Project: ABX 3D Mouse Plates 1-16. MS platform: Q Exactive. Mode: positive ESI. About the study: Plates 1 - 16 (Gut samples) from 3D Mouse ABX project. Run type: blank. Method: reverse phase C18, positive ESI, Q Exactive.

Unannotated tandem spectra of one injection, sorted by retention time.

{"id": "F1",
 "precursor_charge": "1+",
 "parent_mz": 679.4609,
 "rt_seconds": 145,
 "masses": [72.9375, 111.8618, 113.9639, 115.9589, 117.9601, 131.9747, 133.9700, 151.9810, 156.9862, 679.4625],
 "heights": [6, 3, 22, 38, 5, 12, 88, 5, 6, 100]}

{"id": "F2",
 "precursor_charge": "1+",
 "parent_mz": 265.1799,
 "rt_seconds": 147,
 "masses": [57.0704, 69.0702, 81.0701, 95.0856, 109.1014, 131.0339, 191.1067, 209.1179, 219.1748, 265.1798],
 "heights": [78, 9, 8, 13, 10, 11, 9, 15, 9, 100]}

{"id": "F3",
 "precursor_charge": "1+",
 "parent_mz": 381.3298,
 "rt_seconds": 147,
 "masses": [129.0481, 145.0429, 212.1157, 254.7351, 293.1190, 323.1314, 341.1423, 359.1515, 363.3183, 381.3306],
 "heights": [21, 22, 2, 2, 3, 2, 3, 9, 4, 100]}

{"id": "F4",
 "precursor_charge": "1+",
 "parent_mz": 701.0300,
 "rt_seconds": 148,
 "masses": [72.9374, 113.9639, 114.9629, 115.9583, 117.9596, 131.9749, 133.9698, 151.9810, 156.9863, 307.0820],
 "heights": [16, 30, 4, 39, 6, 22, 100, 6, 7, 4]}

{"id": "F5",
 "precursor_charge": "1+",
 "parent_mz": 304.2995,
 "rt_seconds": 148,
 "masses": [58.0656, 80.0496, 91.0543, 212.2374, 304.2998],
 "heights": [19, 3, 54, 28, 100]}

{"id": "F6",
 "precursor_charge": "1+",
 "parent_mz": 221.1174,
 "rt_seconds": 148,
 "masses": [57.0704, 119.0494, 147.0442, 148.0476, 165.0548, 203.1068],
 "heights": [54, 3, 100, 4, 43, 13]}

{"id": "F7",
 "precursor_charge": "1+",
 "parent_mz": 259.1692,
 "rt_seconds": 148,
 "masses": [57.0704, 58.0657, 62.0604, 161.0961, 175.1126, 188.0834, 203.1069, 204.1105, 240.2684, 259.1694],
 "heights": [25, 13, 2, 2, 4, 13, 50, 3, 1, 100]}

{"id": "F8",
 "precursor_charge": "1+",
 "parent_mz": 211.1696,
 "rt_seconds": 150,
 "masses": [57.0705, 73.0652, 85.0286, 97.0649, 99.0443, 111.0807, 127.0756, 139.1120, 193.1595, 211.1697],
 "heights": [35, 41, 39, 65, 31, 39, 31, 42, 33, 100]}

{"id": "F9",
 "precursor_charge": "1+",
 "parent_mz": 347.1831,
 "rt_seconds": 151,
 "masses": [55.0835, 57.0704, 68.0275, 140.1328, 347.1836],
 "heights": [3, 5, 3, 4, 100]}

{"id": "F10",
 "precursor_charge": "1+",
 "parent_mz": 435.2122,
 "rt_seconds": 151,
 "masses": [71.0494, 115.0756, 146.9819, 203.0450, 221.0557, 321.1440, 322.1486, 412.1242, 416.2780, 435.2158],
 "heights": [2, 40, 32, 10, 12, 100, 3, 9, 3, 3]}

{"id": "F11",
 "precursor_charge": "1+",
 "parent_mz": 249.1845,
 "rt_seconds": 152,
 "masses": [57.0704, 81.0701, 95.0857, 109.1014, 137.0599, 193.1226, 194.1258, 249.1851],
 "heights": [22, 2, 3, 2, 11, 74, 3, 100]}

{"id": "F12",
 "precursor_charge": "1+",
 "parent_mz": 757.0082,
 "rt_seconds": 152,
 "masses": [63.9477, 72.9375, 113.9639, 115.9585, 117.9600, 131.9745, 133.9700, 151.9809, 156.9864, 242.8808],
 "heights": [2, 18, 17, 40, 5, 15, 100, 11, 5, 3]}

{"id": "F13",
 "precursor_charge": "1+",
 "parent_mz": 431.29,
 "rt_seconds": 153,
 "masses": [171.0141, 413.2755, 414.2787, 431.2886],
 "heights": [7, 100, 14, 16]}

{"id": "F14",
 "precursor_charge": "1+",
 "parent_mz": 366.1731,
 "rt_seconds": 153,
 "masses": [321.1158, 323.1306, 325.1454, 341.1415, 343.1574, 344.1603],
 "heights": [3, 16, 33, 11, 100, 6]}

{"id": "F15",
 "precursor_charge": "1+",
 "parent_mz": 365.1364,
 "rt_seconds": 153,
 "masses": [69.0703, 81.0700, 89.0595, 243.0992, 323.1310, 325.1467, 341.1397, 342.1606, 343.1571, 365.1363],
 "heights": [1, 1, 1, 3, 4, 8, 1, 1, 30, 100]}

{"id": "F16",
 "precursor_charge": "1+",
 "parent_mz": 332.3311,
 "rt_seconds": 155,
 "masses": [58.0657, 91.0544, 92.0575, 240.2689, 241.2723, 332.3315],
 "heights": [21, 54, 2, 29, 3, 100]}

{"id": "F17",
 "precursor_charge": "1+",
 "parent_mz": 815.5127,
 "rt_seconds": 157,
 "masses": [72.9372, 86.0966, 99.9032, 110.8948, 113.9637, 115.9594, 133.9698, 184.0735, 185.0760, 537.6931],
 "heights": [3, 10, 2, 2, 12, 15, 38, 100, 4, 3]}

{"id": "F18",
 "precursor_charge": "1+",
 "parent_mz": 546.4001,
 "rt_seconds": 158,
 "masses": [57.0704, 71.0859, 85.1014, 89.0598, 121.0650, 133.0862, 165.0913, 177.1121, 247.2059, 291.2319],
 "heights": [17, 35, 24, 100, 36, 62, 22, 16, 20, 23]}

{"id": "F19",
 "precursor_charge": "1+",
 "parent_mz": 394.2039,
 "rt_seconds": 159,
 "masses": [57.0704, 349.1478, 351.1618, 353.1777, 354.1813, 369.1729, 371.1888, 372.1913, 394.2051],
 "heights": [4, 4, 23, 47, 6, 11, 100, 9, 5]}

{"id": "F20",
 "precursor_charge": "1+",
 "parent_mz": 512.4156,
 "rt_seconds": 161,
 "masses": [57.0705, 59.0497, 71.0859, 85.1015, 89.0599, 117.0911, 133.0862, 177.1127, 257.2485, 327.2019],
 "heights": [18, 41, 16, 14, 100, 13, 42, 10, 4, 4]}

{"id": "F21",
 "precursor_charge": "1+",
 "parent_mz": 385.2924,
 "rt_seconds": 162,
 "masses": [51.9981, 57.0703, 92.0527, 110.0246, 132.0477, 269.9203, 385.2926],
 "heights": [1, 1, 12, 1, 3, 1, 100]}

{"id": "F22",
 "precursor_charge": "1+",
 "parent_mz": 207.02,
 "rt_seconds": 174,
 "masses": [115.9642, 116.9721, 133.9749, 165.9911, 184.0015],
 "heights": [100, 5, 39, 7, 11]}

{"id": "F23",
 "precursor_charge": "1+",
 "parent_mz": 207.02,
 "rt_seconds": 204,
 "masses": [115.9643, 116.9722, 133.9749, 138.9806, 156.9912, 165.1137, 165.9916, 184.0014],
 "heights": [100, 2, 37, 3, 3, 2, 6, 13]}

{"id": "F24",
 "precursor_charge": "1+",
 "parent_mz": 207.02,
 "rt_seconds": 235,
 "masses": [115.9643, 116.9722, 133.9748, 165.1131, 165.9911, 184.0018],
 "heights": [100, 3, 37, 3, 3, 12]}

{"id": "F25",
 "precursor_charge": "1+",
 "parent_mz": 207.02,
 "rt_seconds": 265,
 "masses": [95.0182, 115.9642, 116.9724, 124.0877, 133.9748, 156.9910, 165.1135, 165.9913, 184.0022],
 "heights": [2, 100, 2, 2, 39, 4, 3, 12, 13]}

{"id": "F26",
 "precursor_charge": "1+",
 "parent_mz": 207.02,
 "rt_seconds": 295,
 "masses": [115.9643, 116.9722, 133.9750, 156.9903, 165.1145, 165.9912, 184.0020, 184.9576],
 "heights": [100, 4, 33, 3, 2, 8, 13, 2]}

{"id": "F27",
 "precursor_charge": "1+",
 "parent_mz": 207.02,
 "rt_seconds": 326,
 "masses": [115.9642, 116.9725, 118.9321, 133.9747, 156.9914, 165.8911, 165.9914, 174.1188, 184.0015],
 "heights": [100, 3, 2, 31, 3, 2, 3, 2, 12]}

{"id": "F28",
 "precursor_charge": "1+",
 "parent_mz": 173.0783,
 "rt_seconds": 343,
 "masses": [71.9061, 121.9569, 130.0616, 149.9407, 173.0788],
 "heights": [3, 3, 2, 9, 100]}

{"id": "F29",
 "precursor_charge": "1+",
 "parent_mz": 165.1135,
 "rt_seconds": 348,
 "masses": [59.0609, 83.0606, 107.0605, 113.9637, 115.9641, 123.0917, 124.0870, 125.0822, 148.0870, 165.1137],
 "heights": [6, 76, 10, 7, 13, 7, 39, 22, 66, 100]}

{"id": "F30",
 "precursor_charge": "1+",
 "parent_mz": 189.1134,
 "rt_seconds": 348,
 "masses": [107.0605, 108.0557, 147.0915, 148.0869, 149.0713, 149.0826, 162.1026, 172.0871, 173.0819, 189.1143],
 "heights": [13, 5, 5, 22, 4, 7, 3, 17, 6, 100]}

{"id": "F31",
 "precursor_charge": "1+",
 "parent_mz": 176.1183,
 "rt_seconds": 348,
 "masses": [134.0712, 135.0916, 136.0871, 136.0994, 148.0868, 158.0710, 159.0659, 159.0919, 161.0947, 176.1184],
 "heights": [4, 6, 3, 3, 5, 3, 2, 4, 3, 100]}

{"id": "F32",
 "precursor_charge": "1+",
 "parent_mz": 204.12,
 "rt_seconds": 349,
 "masses": [72.9374, 112.9668, 113.9638, 122.0714, 131.9744, 154.9904, 162.1023, 163.0982, 186.1026, 187.0987],
 "heights": [9, 3, 100, 12, 44, 8, 3, 5, 3, 5]}

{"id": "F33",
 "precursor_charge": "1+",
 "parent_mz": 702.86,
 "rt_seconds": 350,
 "masses": [90.8944, 90.9767, 158.9642, 184.0732, 226.9517, 294.9396, 362.9278],
 "heights": [2, 55, 50, 2, 100, 2, 13]}

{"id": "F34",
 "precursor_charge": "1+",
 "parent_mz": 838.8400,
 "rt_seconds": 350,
 "masses": [90.9769, 125.9421, 158.9638, 226.9519, 362.9257, 382.2555, 430.9177],
 "heights": [57, 6, 72, 100, 13, 6, 6]}

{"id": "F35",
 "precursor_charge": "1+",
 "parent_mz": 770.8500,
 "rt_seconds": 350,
 "masses": [61.0724, 90.9767, 116.9360, 158.9643, 215.9601, 226.9524, 228.2094, 362.9286, 628.2050],
 "heights": [4, 49, 5, 49, 4, 100, 5, 11, 5]}

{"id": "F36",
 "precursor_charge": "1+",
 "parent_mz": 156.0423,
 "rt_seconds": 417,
 "masses": [72.9375, 74.0968, 90.9478, 113.9638, 114.9477, 115.9638, 130.0630, 131.9746, 132.9590, 156.0423],
 "heights": [36, 16, 13, 44, 3, 3, 13, 25, 7, 100]}

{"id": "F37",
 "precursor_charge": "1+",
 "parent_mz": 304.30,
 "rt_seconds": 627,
 "masses": [58.0656, 66.9381, 80.0501, 90.9769, 91.0543, 207.9966, 212.2379, 304.2999],
 "heights": [15, 3, 4, 8, 36, 4, 23, 100]}

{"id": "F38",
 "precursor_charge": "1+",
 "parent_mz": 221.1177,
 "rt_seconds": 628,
 "masses": [57.0705, 77.9355, 86.0368, 94.0718, 147.0442, 148.0478, 165.0546, 203.1076],
 "heights": [36, 3, 3, 3, 100, 4, 43, 13]}

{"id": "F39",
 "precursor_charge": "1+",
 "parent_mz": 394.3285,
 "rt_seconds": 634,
 "masses": [205.2412, 214.9402, 220.0359, 240.9574, 297.0177, 394.3301],
 "heights": [4, 6, 3, 12, 15, 100]}

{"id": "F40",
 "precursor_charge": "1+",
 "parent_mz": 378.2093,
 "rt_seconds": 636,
 "masses": [133.9701, 163.9779, 177.9914, 184.8183, 222.9692, 313.0840, 335.1676, 337.1832, 355.1942],
 "heights": [8, 6, 6, 6, 6, 7, 23, 100, 41]}

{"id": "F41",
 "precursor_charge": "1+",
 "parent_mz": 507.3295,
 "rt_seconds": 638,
 "masses": [54.0618, 86.0967, 110.1078, 125.0002, 294.1927, 391.9492, 491.4615, 507.3282],
 "heights": [4, 25, 5, 7, 6, 6, 6, 100]}

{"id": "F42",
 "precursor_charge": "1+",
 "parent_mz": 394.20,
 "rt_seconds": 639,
 "masses": [98.8866, 121.8674, 165.8750, 316.1993, 329.1773, 351.1623, 353.1761, 363.9542, 371.1882, 372.1904],
 "heights": [7, 7, 7, 8, 6, 25, 44, 6, 100, 8]}

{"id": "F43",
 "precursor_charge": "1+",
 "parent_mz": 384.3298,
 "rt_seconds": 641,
 "masses": [86.8779, 87.9111, 92.0528, 184.0735, 213.9308, 384.3303],
 "heights": [6, 7, 11, 7, 6, 100]}

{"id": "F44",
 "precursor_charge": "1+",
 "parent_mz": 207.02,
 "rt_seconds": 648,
 "masses": [113.9639, 115.9642, 116.9726, 131.9745, 133.9748, 156.9905, 165.1138, 165.9912, 184.0019],
 "heights": [3, 100, 4, 2, 38, 4, 3, 6, 11]}

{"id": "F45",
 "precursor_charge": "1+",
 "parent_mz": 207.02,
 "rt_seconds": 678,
 "masses": [115.9642, 116.9718, 133.9748, 165.1139, 165.9908, 184.0015],
 "heights": [100, 5, 40, 4, 5, 12]}

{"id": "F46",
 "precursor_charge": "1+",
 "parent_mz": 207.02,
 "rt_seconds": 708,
 "masses": [115.9642, 116.9720, 133.9748, 165.1137, 165.9904, 184.0019],
 "heights": [100, 4, 34, 3, 4, 12]}

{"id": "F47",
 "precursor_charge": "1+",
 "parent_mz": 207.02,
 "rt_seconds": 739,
 "masses": [115.9643, 116.9721, 133.9748, 156.9912, 165.1136, 165.9915, 184.0017],
 "heights": [100, 6, 36, 2, 4, 9, 11]}

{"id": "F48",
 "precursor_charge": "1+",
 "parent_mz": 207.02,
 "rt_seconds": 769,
 "masses": [66.9101, 115.9641, 116.9720, 117.1333, 133.9747, 149.1202, 165.1142, 165.9911, 184.0018],
 "heights": [2, 100, 5, 2, 38, 3, 3, 5, 13]}

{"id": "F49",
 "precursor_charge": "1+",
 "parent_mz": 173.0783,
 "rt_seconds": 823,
 "masses": [90.9033, 121.9570, 149.9406, 173.0789],
 "heights": [3, 3, 6, 100]}

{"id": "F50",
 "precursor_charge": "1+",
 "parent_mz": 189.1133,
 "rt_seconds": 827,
 "masses": [107.0606, 108.0558, 147.0915, 148.0869, 149.0709, 149.0823, 162.1028, 172.0871, 173.0822, 189.1136],
 "heights": [7, 5, 6, 26, 6, 7, 3, 29, 8, 100]}

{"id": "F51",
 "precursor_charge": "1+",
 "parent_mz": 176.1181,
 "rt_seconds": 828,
 "masses": [134.0714, 135.0915, 136.0869, 136.0993, 148.0869, 158.0712, 159.0655, 159.0917, 161.0945, 176.1183],
 "heights": [5, 7, 4, 4, 6, 4, 3, 3, 3, 100]}

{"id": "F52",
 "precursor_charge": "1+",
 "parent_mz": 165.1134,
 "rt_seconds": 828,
 "masses": [83.0605, 107.0604, 113.9638, 115.9641, 123.0917, 124.0870, 125.0822, 148.0869, 149.0823, 165.1137],
 "heights": [79, 15, 6, 14, 9, 42, 29, 74, 7, 100]}

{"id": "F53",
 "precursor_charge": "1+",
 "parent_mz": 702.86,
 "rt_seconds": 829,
 "masses": [90.9767, 158.9643, 226.9519, 294.9384, 362.9271],
 "heights": [51, 56, 100, 3, 13]}

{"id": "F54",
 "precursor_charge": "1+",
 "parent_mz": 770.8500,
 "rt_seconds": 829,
 "masses": [90.9767, 158.9643, 226.9518, 227.9569, 294.9387, 362.9271, 430.9138],
 "heights": [42, 51, 100, 2, 3, 15, 5]}

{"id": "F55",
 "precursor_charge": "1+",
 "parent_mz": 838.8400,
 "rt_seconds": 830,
 "masses": [90.9767, 158.9642, 226.9517, 294.9386, 362.9269, 430.9159],
 "heights": [43, 56, 100, 2, 13, 7]}

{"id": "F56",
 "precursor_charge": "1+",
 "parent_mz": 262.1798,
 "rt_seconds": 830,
 "masses": [57.0704, 58.0657, 90.9767, 124.0872, 138.1026, 178.1592, 189.0911, 206.1165, 245.1536, 262.1802],
 "heights": [8, 28, 7, 4, 6, 7, 7, 4, 4, 100]}

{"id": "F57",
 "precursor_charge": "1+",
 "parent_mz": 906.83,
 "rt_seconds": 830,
 "masses": [90.9768, 104.9291, 158.9645, 226.9521, 311.2355, 362.9305, 430.9135, 448.2104, 743.6849],
 "heights": [58, 6, 80, 100, 8, 11, 10, 8, 7]}

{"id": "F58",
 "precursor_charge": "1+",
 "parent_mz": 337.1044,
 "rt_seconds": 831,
 "masses": [64.9778, 105.0375, 139.1732, 188.8922, 204.8906, 218.8689, 219.8691, 308.9009, 326.9125, 337.1056],
 "heights": [36, 7, 7, 6, 10, 49, 9, 40, 10, 100]}

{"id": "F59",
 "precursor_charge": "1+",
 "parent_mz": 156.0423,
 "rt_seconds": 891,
 "masses": [72.9375, 74.0968, 90.9477, 113.9639, 115.9641, 130.0629, 131.9743, 132.9585, 141.9592, 156.0424],
 "heights": [50, 25, 25, 71, 9, 10, 46, 7, 5, 100]}

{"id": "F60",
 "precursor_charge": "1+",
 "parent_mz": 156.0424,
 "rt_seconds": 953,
 "masses": [72.9375, 74.0969, 74.9381, 90.9479, 113.9639, 115.9643, 130.0630, 131.9745, 132.9587, 156.0423],
 "heights": [19, 16, 2, 10, 26, 4, 15, 19, 6, 100]}
